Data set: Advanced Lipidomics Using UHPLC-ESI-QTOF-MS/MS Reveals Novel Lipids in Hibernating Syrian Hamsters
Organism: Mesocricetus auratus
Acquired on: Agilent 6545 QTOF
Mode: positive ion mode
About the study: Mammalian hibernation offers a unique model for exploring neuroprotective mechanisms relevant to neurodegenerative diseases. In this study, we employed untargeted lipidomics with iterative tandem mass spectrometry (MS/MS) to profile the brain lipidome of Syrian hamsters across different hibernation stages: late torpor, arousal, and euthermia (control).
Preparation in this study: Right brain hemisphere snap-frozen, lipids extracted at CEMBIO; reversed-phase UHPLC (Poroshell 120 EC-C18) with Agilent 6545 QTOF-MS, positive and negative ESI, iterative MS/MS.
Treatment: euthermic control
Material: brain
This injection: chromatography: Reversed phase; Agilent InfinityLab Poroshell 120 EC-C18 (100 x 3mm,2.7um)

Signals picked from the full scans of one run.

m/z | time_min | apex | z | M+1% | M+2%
904.556 | 9.44 | 9.5e2 | - | - | -
1200.361 | 9.44 | 8.1e2 | - | - | -
921.558 | 9.44 | 5.8e2 | - | - | -
1310.323 | 9.44 | 5.4e2 | 2 | 114 | -
1258.340 | 9.44 | 5.1e2 | - | - | -
600.324 | 9.46 | 3.0e3 | 1 | 33 | -
1542.645 | 9.46 | 1.6e3 | 1 | 71 | -
1199.329 | 9.46 | 1.0e3 | 2 | 108 | -
759.626 | 9.46 | 9.6e2 | - | - | -
917.543 | 9.46 | 8.9e2 | 2 | 102 | -
949.546 | 9.46 | 8.1e2 | - | - | -
1188.336 | 9.46 | 7.4e2 | 2 | 149 | -
605.549 | 9.46 | 6.8e2 | - | - | -
1277.330 | 9.46 | 6.5e2 | - | - | -
1204.358 | 9.46 | 6.4e2 | 2 | 116 | -
706.574 | 9.46 | 6.3e2 | - | - | -
769.626 | 9.46 | 5.2e2 | - | - | -
840.526 | 9.47 | 5.0e3 | - | - | -
876.541 | 9.47 | 4.1e3 | 2 | 94 | -
877.663 | 9.47 | 2.9e3 | 1 | 62 | 17
803.562 | 9.47 | 2.0e3 | 2 | 88 | -
692.522 | 9.47 | 1.9e3 | 1 | 42 | -
1550.131 | 9.47 | 1.5e3 | 1 | 105 | -
1256.330 | 9.47 | 1.3e3 | 2 | 132 | -
848.612 | 9.47 | 9.9e2 | - | - | -
1216.355 | 9.47 | 9.7e2 | 2 | 76 | -
1235.337 | 9.47 | 7.1e2 | 2 | 158 | -
906.024 | 9.47 | 6.1e2 | - | - | -
908.538 | 9.47 | 6.1e2 | - | - | -
1028.573 | 9.47 | 5.6e2 | - | - | -
1552.622 | 9.47 | 5.6e2 | - | - | -
824.556 | 9.49 | 4.9e3 | 1 | 48 | -
771.577 | 9.49 | 2.7e3 | 2 | 95 | -
889.566 | 9.49 | 2.1e3 | - | - | -
962.566 | 9.49 | 1.7e3 | 1 | 61 | -
880.551 | 9.49 | 1.6e3 | - | - | -
1573.116 | 9.49 | 8.8e2 | - | - | -
1558.119 | 9.49 | 7.0e2 | 1 | 98 | -
925.534 | 9.49 | 6.5e2 | - | - | -
931.041 | 9.49 | 6.4e2 | - | - | -
1350.803 | 9.49 | 6.3e2 | 1 | 70 | -
1594.097 | 9.49 | 5.6e2 | - | - | -
518.323 | 9.49 | 5.2e2 | - | - | -
822.561 | 9.51 | 3.9e3 | - | - | -
970.514 | 9.51 | 3.1e3 | 1 | 56 | -
929.530 | 9.51 | 1.6e3 | 1 | 79 | -
883.521 | 9.51 | 9.1e2 | - | - | -
897.537 | 9.51 | 7.1e2 | 2 | 78 | -
1293.802 | 9.51 | 5.8e2 | - | - | -
836.052 | 9.51 | 5.6e2 | - | - | -
230.248 | 9.51 | 5.3e2 | - | - | -
813.544 | 9.52 | 3.1e3 | - | - | -
946.572 | 9.52 | 2.1e3 | 1 | 57 | -
1528.129 | 9.52 | 1.3e3 | 1 | 97 | 52
906.531 | 9.52 | 9.4e2 | 1 | 79 | -
1189.336 | 9.52 | 6.6e2 | - | - | -
778.563 | 9.52 | 5.5e2 | - | - | -
849.616 | 9.52 | 5.4e2 | - | - | -
918.669 | 9.54 | 3.2e3 | 1 | 74 | -
804.564 | 9.54 | 1.1e3 | - | - | -
178.125 | 9.54 | 8.5e2 | - | - | -
802.566 | 9.54 | 6.4e2 | - | - | -
991.508 | 9.54 | 6.0e2 | - | - | -
887.550 | 9.54 | 5.5e2 | - | - | -
757.621 | 9.56 | 3.7e3 | 1 | 55 | -
753.564 | 9.56 | 1.9e3 | 1 | 29 | -
882.595 | 9.56 | 1.3e3 | 1 | 63 | -
826.605 | 9.56 | 1.1e3 | 1 | 62 | -
754.616 | 9.56 | 7.5e2 | - | - | -
938.511 | 9.57 | 6.8e2 | - | - | -
770.508 | 9.57 | 6.0e2 | - | - | -
106.965 | 9.57 | 5.2e2 | - | - | -
427.388 | 9.59 | 7.0e2 | - | - | -
1189.833 | 9.59 | 6.7e2 | - | - | -
112.112 | 9.59 | 5.3e2 | - | - | -
680.480 | 9.61 | 4.6e3 | 1 | 52 | 13
708.511 | 9.61 | 1.5e3 | 1 | 47 | -
759.523 | 9.61 | 1.4e3 | - | - | -
701.409 | 9.61 | 1.3e3 | - | - | -
1547.179 | 9.61 | 9.6e2 | 1 | 54 | -
816.572 | 9.62 | 4.7e3 | - | - | -
737.539 | 9.62 | 3.2e3 | 1 | 63 | -
765.578 | 9.62 | 3.0e3 | 1 | 35 | -
810.045 | 9.62 | 1.7e3 | - | - | -
748.526 | 9.62 | 1.5e3 | 1 | 67 | -
728.550 | 9.62 | 8.5e2 | - | - | -
904.019 | 9.62 | 8.3e2 | 2 | 82 | -
163.968 | 9.62 | 6.4e2 | - | - | -
747.571 | 9.62 | 5.6e2 | - | - | -
1552.129 | 9.64 | 4.6e3 | 1 | 99 | 50
804.622 | 9.64 | 1.8e3 | 1 | 50 | -
1574.111 | 9.64 | 1.5e3 | 1 | 100 | 49
405.368 | 9.64 | 6.5e2 | - | - | -
1216.309 | 9.64 | 6.2e2 | - | - | -
213.009 | 9.64 | 5.9e2 | - | - | -
1596.092 | 9.66 | 1.8e3 | 1 | 102 | 56
788.556 | 9.66 | 1.4e3 | 1 | 50 | -
934.509 | 9.66 | 1.3e3 | - | - | -
570.545 | 9.66 | 6.6e2 | - | - | -
421.361 | 9.66 | 6.0e2 | - | - | -
